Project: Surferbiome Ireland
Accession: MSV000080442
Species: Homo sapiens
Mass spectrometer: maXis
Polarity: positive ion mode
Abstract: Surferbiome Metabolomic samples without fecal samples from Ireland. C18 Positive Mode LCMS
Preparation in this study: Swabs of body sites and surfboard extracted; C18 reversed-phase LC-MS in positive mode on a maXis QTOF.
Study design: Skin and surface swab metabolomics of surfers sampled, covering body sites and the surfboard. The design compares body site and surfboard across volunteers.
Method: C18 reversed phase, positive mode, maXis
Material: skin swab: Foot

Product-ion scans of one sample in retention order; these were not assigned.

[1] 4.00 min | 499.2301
mass/charge	Abund
99.043	65
109.062	50
111.045	53
128.895	61
139.073	55
147.116	65
152.979	54
155.106	59
156.078	56
162.093	50
167.104	73
170.106	60
177.170	57
179.032	57
197.117	53
208.149	53
209.121	60
215.126	55
227.001	55
231.137	55
251.167	54
257.115	57
261.109	999
262.113	294
303.086	57
323.101	54
399.161	56
429.280	53
479.228	54
496.240	55
496.305	66
496.376	55
497.193	60
497.231	121
497.278	85
497.353	55

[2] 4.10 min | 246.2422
mass/charge	Abund
81.978	78
88.075	58
99.044	71
102.074	71
105.037	135
106.034	92
106.085	82
109.099	82
113.057	73
121.085	80
125.094	69
133.111	70
135.079	65
139.073	69
149.097	49
151.026	74
155.141	81
164.141	62
168.092	69
169.124	88
173.118	137
179.000	82
189.115	96
189.139	71
191.058	85
202.212	104
210.158	99
211.130	99
224.087	96
228.236	48
229.144	111
231.134	59
246.243	999

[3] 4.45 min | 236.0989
mass/charge	Abund
95.047	632
97.099	569
115.076	531
117.089	696
137.055	948
163.142	797
171.027	481
171.095	910
174.103	771
177.090	443
179.096	632
195.038	683
197.151	569
215.024	367
215.062	898
216.084	632
217.149	582
219.042	582
227.061	771
228.077	746
230.075	544
236.103	999

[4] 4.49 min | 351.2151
mass/charge	Abund
81.982	60
89.061	71
93.071	61
95.049	76
111.087	60
113.095	125
163.079	59
165.108	61
179.114	63
181.118	65
181.169	63
187.122	79
189.142	63
193.116	61
197.008	65
200.143	73
210.118	65
213.152	63
215.144	62
227.151	77
230.150	78
241.138	63
269.168	60
275.198	67
277.260	68
279.260	60
297.235	63
299.151	83
315.249	82
331.208	72
332.192	79
333.158	70
333.302	92
342.687	67
349.208	82
351.216	999

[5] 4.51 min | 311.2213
mass/charge	Abund
91.064	247
93.067	178
107.048	203
119.087	219
123.083	225
125.096	368
127.083	206
127.112	247
133.066	187
139.110	247
141.128	174
149.107	228
155.113	178
165.067	181
167.109	209
185.101	193
189.128	235
193.124	174
195.046	244
202.108	178
205.123	190
211.172	212
220.162	190
245.192	247
258.184	190
259.206	184
275.203	222
277.216	174
286.124	178
292.205	190
293.182	317
293.215	533
294.209	317
295.220	244
296.259	295
311.219	999

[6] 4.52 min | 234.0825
mass/charge	Abund
108.045	159
121.100	72
139.974	150
147.121	130
148.928	88
153.959	173
168.092	120
169.947	159
174.051	179
179.064	218
182.214	225
201.094	241
211.061	104
211.090	153
211.842	143
216.066	156
216.169	257
217.108	140
217.149	169
218.113	104
218.977	234
219.128	62
227.957	189
231.231	52
234.083	999

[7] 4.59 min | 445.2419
mass/charge	Abund
80.053	223
95.084	218
132.101	275
138.102	206
143.105	218
160.072	198
163.075	292
166.129	309
212.120	209
227.128	999
227.184	238
233.078	776
234.894	195
235.080	240
239.129	607
240.132	275
241.145	481
245.139	389
253.203	203
257.139	309
260.158	295
271.136	315
286.081	200
292.209	238
293.101	318
295.200	198
330.198	392
331.223	206
393.261	470
409.259	303
411.242	378
427.233	570
429.240	447
443.243	249
443.275	212
443.310	218

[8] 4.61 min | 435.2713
mass/charge	Abund
95.051	101
97.100	103
110.961	118
122.907	84
127.080	83
139.115	91
149.058	82
153.095	82
153.127	90
167.106	87
189.113	106
191.182	92
213.113	163
219.107	91
227.125	98
235.136	86
239.087	94
239.138	94
243.176	94
245.143	159
262.153	83
275.188	84
277.266	83
278.184	94
287.168	98
364.180	83
399.241	186
404.248	83
410.728	110
415.228	129
416.238	102
417.251	125
420.279	122
433.214	213
433.264	273
435.271	999

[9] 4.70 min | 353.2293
mass/charge	Abund
91.057	230
101.062	217
107.084	299
109.063	309
119.088	207
121.100	207
139.035	214
145.105	220
151.092	223
167.109	450
173.077	204
178.063	243
181.134	200
194.128	220
201.090	217
217.161	194
226.193	191
237.145	210
247.132	184
249.924	230
257.255	227
265.126	187
276.199	200
285.180	187
300.093	240
301.212	220
308.247	217
314.131	187
317.168	470
317.209	184
319.233	191
322.226	181
337.196	355
351.177	181
351.213	490
353.229	999

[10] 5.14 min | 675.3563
mass/charge	Abund
99.080	180
125.096	251
149.056	277
155.200	134
163.072	170
173.126	223
189.118	156
193.130	138
195.138	142
213.116	213
215.130	134
227.129	465
228.132	148
233.076	146
245.069	140
269.194	179
277.212	169
303.232	138
323.236	134
337.103	748
356.216	140
363.187	138
363.254	138
365.136	999
381.233	134
391.175	195
415.228	162
417.228	193
419.253	136
487.250	431
496.287	162
553.288	142
620.352	162
621.322	136
657.351	251
673.355	169

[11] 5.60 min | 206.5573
mass/charge	Abund
105.034	999
145.098	206
149.093	261
150.099	310
158.176	266
165.103	92
166.052	299
178.094	282
178.998	293
179.037	282
180.002	310
188.031	353
189.123	310
189.146	206
195.224	81
196.122	277
197.011	190
204.060	771
204.116	380

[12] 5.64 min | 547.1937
mass/charge	Abund
87.041	40
89.055	37
127.110	41
161.097	34
162.909	34
165.088	43
169.065	36
189.110	37
221.151	43
227.124	62
233.078	308
234.081	35
247.113	35
249.274	40
269.223	38
272.222	40
273.191	41
295.248	41
296.304	39
300.152	36
321.160	42
337.107	999
337.240	54
338.108	316
357.238	34
399.308	35
430.273	39
471.281	39
511.335	35
513.294	36
513.349	53
527.268	36
527.839	36
530.360	40
544.337	49
545.308	142

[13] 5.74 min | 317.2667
mass/charge	Abund
76.901	25
81.070	27
83.088	27
94.991	24
95.084	57
105.034	96
109.100	78
110.924	27
111.082	43
111.117	37
121.101	55
137.129	32
139.111	32
141.129	63
147.114	26
149.060	999
149.134	47
150.063	412
151.064	61
152.069	28
157.085	71
173.118	31
189.115	30
245.225	26
251.235	27
261.221	43
263.236	67
279.232	133
280.231	32
281.221	34
281.244	49
297.241	67
298.251	38
299.256	40
302.778	25
315.196	40

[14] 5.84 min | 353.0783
mass/charge	Abund
86.061	233
102.062	237
109.100	251
118.089	287
125.092	269
149.056	246
175.152	242
179.099	233
183.178	273
186.031	255
195.125	435
197.131	251
224.129	273
236.139	448
245.233	255
251.057	264
252.129	264
263.235	255
279.835	278
287.198	246
294.207	255
297.211	242
306.126	287
306.275	237
313.177	246
333.237	273
333.292	269
334.214	296
334.345	278
335.278	574
336.294	260
337.113	237
349.225	260
351.118	999
351.222	457
351.256	246

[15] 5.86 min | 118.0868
mass/charge	Abund
91.608	288
112.784	293
118.088	999

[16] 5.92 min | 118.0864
mass/charge	Abund
91.055	186
118.085	999

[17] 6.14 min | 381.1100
mass/charge	Abund
93.068	52
116.070	82
121.104	56
123.048	77
133.088	76
141.068	72
143.101	68
163.076	65
184.073	76
195.138	81
196.139	45
247.173	57
266.137	50
270.019	80
279.223	52
280.190	72
307.264	58
315.264	61
319.267	53
325.148	45
331.262	73
334.007	85
349.250	77
362.168	69
362.306	62
363.244	77
364.273	65
365.224	31
365.276	44
367.267	62
379.144	34
381.111	999

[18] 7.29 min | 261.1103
mass/charge	Abund
143.106	162
144.080	182
149.095	142
155.116	152
161.137	98
180.082	169
201.094	67
205.194	128
206.760	44
207.138	226
207.175	172
226.130	219
227.130	159
228.167	155
243.161	162
243.232	307
244.234	135
253.187	101
259.284	155
261.110	999

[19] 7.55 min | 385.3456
mass/charge	Abund
75.061	288
97.066	233
109.062	229
110.071	284
121.101	305
123.039	237
135.077	262
159.116	326
160.119	229
161.135	275
173.133	339
179.146	262
183.100	254
187.150	271
202.102	271
228.269	229
229.198	216
232.208	284
244.215	241
267.207	271
294.196	245
305.277	267
307.284	207
319.843	224
327.186	322
348.310	203
350.316	203
350.387	271
366.368	229
367.328	372
368.384	372
383.238	309
383.277	597
383.329	275
383.373	271
385.345	999

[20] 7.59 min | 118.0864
mass/charge	Abund
89.069	216
118.086	999

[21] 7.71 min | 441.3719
mass/charge	Abund
109.100	242
123.116	284
133.098	259
137.136	267
147.117	226
159.115	282
163.148	536
173.133	408
175.112	239
177.126	206
179.145	272
179.170	274
187.159	282
191.179	342
194.164	237
205.160	224
217.155	443
219.133	257
219.173	224
235.171	234
241.199	297
245.224	262
258.216	302
269.229	372
270.232	330
339.303	231
376.339	332
401.301	262
405.352	619
409.338	272
422.336	237
423.363	574
439.263	216
439.312	292
439.358	365
441.368	999

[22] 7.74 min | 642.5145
mass/charge	Abund
86.102	117
111.115	115
115.110	122
125.096	156
127.112	122
133.085	207
137.139	117
144.101	126
149.058	117
154.093	117
177.109	198
183.139	119
211.244	112
213.163	120
215.173	126
310.205	120
311.108	115
317.158	126
328.265	135
365.138	204
407.324	113
433.360	117
485.980	151
508.402	131
591.409	126
604.416	161
621.444	113
623.467	131
624.415	144
625.409	117
625.489	372
625.574	113
626.482	136
633.388	122
639.373	174
642.516	999

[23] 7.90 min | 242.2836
mass/charge	Abund
147.121	103
187.073	110
187.204	134
197.134	55
198.109	171
205.123	131
224.212	142
242.286	999

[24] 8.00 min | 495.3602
mass/charge	Abund
103.040	116
108.082	131
121.109	135
125.094	112
133.085	143
143.065	118
159.117	108
175.091	161
177.117	125
187.148	106
191.187	147
201.142	106
242.185	110
251.035	116
265.223	106
274.269	129
288.196	127
293.205	116
312.035	108
322.094	106
362.221	131
402.348	123
409.364	121
415.374	147
441.365	121
443.359	145
476.377	145
477.379	145
478.389	123
479.390	174
481.381	127
493.302	145
493.352	225
493.391	133
493.470	110
495.356	999

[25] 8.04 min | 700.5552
mass/charge	Abund
81.034	105
125.134	221
133.085	348
135.093	121
163.074	174
164.149	104
177.110	167
178.118	118
184.075	116
187.149	104
204.008	100
209.116	135
223.154	119
245.229	100
262.105	109
285.214	105
309.281	111
337.103	374
338.111	104
339.262	111
345.748	121
383.247	107
393.265	111
398.260	100
440.347	111
463.802	100
621.898	105
649.471	118
684.522	114
687.503	130
695.492	105
697.510	105
697.565	137
698.478	232
698.523	198
700.554	999

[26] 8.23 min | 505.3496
mass/charge	Abund
87.045	136
89.061	122
93.068	143
95.082	131
101.056	175
121.061	177
146.091	143
155.042	156
166.095	153
185.115	180
189.159	126
191.066	151
192.112	126
194.126	134
205.089	124
240.256	141
250.194	153
257.252	124
266.254	126
283.270	156
285.217	153
327.252	158
328.252	122
337.103	131
377.331	134
431.374	134
445.320	129
467.364	219
468.386	124
481.357	226
485.357	131
489.429	165
502.377	136
503.332	260
503.420	168
505.350	999

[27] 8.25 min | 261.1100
mass/charge	Abund
123.081	128
207.101	100
214.990	89
227.171	115
230.268	130
237.898	143
243.117	104
245.142	74
259.114	104
261.111	999

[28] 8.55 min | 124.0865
mass/charge	Abund
107.058	29
124.087	999

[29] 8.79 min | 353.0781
mass/charge	Abund
105.005	417
151.092	297
155.109	280
171.824	360
176.066	228
199.149	205
211.067	131
216.932	183
230.108	234
230.144	251
272.262	171
309.229	228
311.126	303
312.333	143
314.114	217
322.205	245
331.299	223
331.339	228
335.232	126
339.219	228
349.009	268
351.143	263
351.176	377
351.216	999
351.270	263
353.074	811

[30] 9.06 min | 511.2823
mass/charge	Abund
89.061	60
99.042	69
119.083	54
125.138	51
129.051	66
139.136	59
142.939	999
144.907	43
144.937	49
147.119	57
160.947	59
163.074	46
172.079	59
173.079	56
177.114	138
183.098	51
189.170	71
191.179	94
199.115	48
203.172	43
205.080	59
211.131	45
212.134	60
229.084	65
231.065	67
233.079	49
305.128	58
327.201	43
337.095	46
365.080	49
365.137	86
470.383	44
493.413	46
495.322	48
509.239	45
511.282	248

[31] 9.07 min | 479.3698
mass/charge	Abund
91.053	129
95.047	137
109.099	115
113.051	109
115.903	131
124.089	123
127.145	115
132.097	129
148.959	99
150.082	129
167.081	121
171.142	87
193.141	139
195.179	91
223.169	133
231.107	155
238.223	111
268.158	87
283.172	91
286.178	105
311.301	127
325.298	99
330.091	79
334.996	79
337.103	331
338.104	105
339.109	83
361.208	81
402.655	174
419.306	85
423.247	109
463.416	129
465.385	188
465.464	89
466.379	87
479.370	999

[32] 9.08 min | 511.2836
mass/charge	Abund
91.025	78
95.088	91
97.105	99
109.060	77
121.098	120
123.039	102
133.085	101
135.121	78
142.939	999
142.970	99
144.934	97
149.090	77
155.096	130
166.096	74
175.149	74
181.134	86
191.176	101
193.122	91
209.113	94
211.148	101
232.066	83
267.985	74
269.246	83
273.132	75
283.176	74
283.263	85
365.160	96
366.140	112
413.295	91
437.037	75
441.290	91
479.411	101
493.449	96
509.321	94
509.441	74
511.283	128

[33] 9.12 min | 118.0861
mass/charge	Abund
80.941	18
118.087	999

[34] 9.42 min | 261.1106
mass/charge	Abund
109.075	95
130.898	71
159.966	100
163.157	42
176.163	48
177.072	24
179.115	131
179.173	21
192.906	64
201.114	83
202.012	80
207.141	91
208.146	68
209.968	30
218.140	101
227.169	83
228.140	51
243.158	58
261.113	999

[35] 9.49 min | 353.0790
mass/charge	Abund
87.042	237
101.058	57
109.996	81
116.115	227
141.092	135
155.106	135
158.962	170
173.153	255
174.135	244
175.131	223
183.103	241
203.816	53
216.923	269
226.956	216
228.195	237
231.192	188
235.150	71
254.144	244
256.116	131
284.292	216
285.030	128
313.157	241
319.172	266
324.178	142
333.213	184
334.298	96
337.216	128
351.139	205
351.148	230
351.169	81
351.175	213
351.212	999
353.080	524

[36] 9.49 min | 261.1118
mass/charge	Abund
89.069	109
109.106	125
123.070	112
123.117	111
145.024	11
149.096	56
167.109	91
174.046	72
175.115	82
181.212	107
184.105	56
207.138	88
207.184	90
210.159	95
217.146	104
222.001	86
225.154	118
229.127	90
241.889	81
243.161	121
245.146	58
261.114	999

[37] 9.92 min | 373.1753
mass/charge	Abund
91.055	474
100.073	534
125.138	362
199.123	52
210.155	52
211.128	508
213.119	999
229.127	534
230.150	293
243.030	388
249.990	241
254.140	301
261.076	327
265.106	413
266.273	52
271.173	431
278.187	250
285.123	500
291.159	233
291.190	560
297.156	310
302.159	474
304.982	293
305.079	568
305.889	388
313.177	431
314.180	431
315.129	327
356.321	344
371.163	310
371.208	327
371.255	276

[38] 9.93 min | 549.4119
mass/charge	Abund
101.071	364
110.065	123
115.110	194
124.093	131
133.088	172
135.047	194
167.065	216
194.023	120
208.111	131
216.926	126
218.919	123
233.073	274
236.071	175
276.935	137
279.156	186
282.280	145
284.908	123
296.858	131
327.241	224
337.103	999
338.108	214
352.191	178
362.929	194
365.128	145
383.316	159
385.331	126
411.344	156
412.891	181
413.844	129
422.879	134
467.370	126
479.367	140
547.285	326
547.461	129
547.835	164
549.410	668

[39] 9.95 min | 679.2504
mass/charge	Abund
99.080	56
106.947	47
174.936	48
175.129	47
216.926	80
226.955	47
233.188	48
255.234	53
259.924	44
267.126	52
271.154	58
311.873	52
319.989	73
337.105	468
338.104	122
339.104	46
359.269	56
362.924	119
365.034	52
365.137	999
366.140	160
367.144	82
371.228	52
412.863	57
447.293	44
472.896	101
493.541	45
493.877	47
494.358	47
533.016	48
599.640	45
619.422	48
621.412	70
642.298	51
666.455	66
677.487	72

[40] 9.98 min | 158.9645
mass/charge	Abund
88.932	154
90.946	217
90.987	206
97.969	622
99.950	168
100.932	213
105.121	230
111.946	126
113.964	713
114.967	199
115.960	290
115.988	143
116.969	196
117.957	210
118.962	234
130.976	206
131.974	129
132.946	178
133.975	346
137.969	199
140.959	182
141.960	999
142.961	192
146.991	203
148.975	161
151.114	178
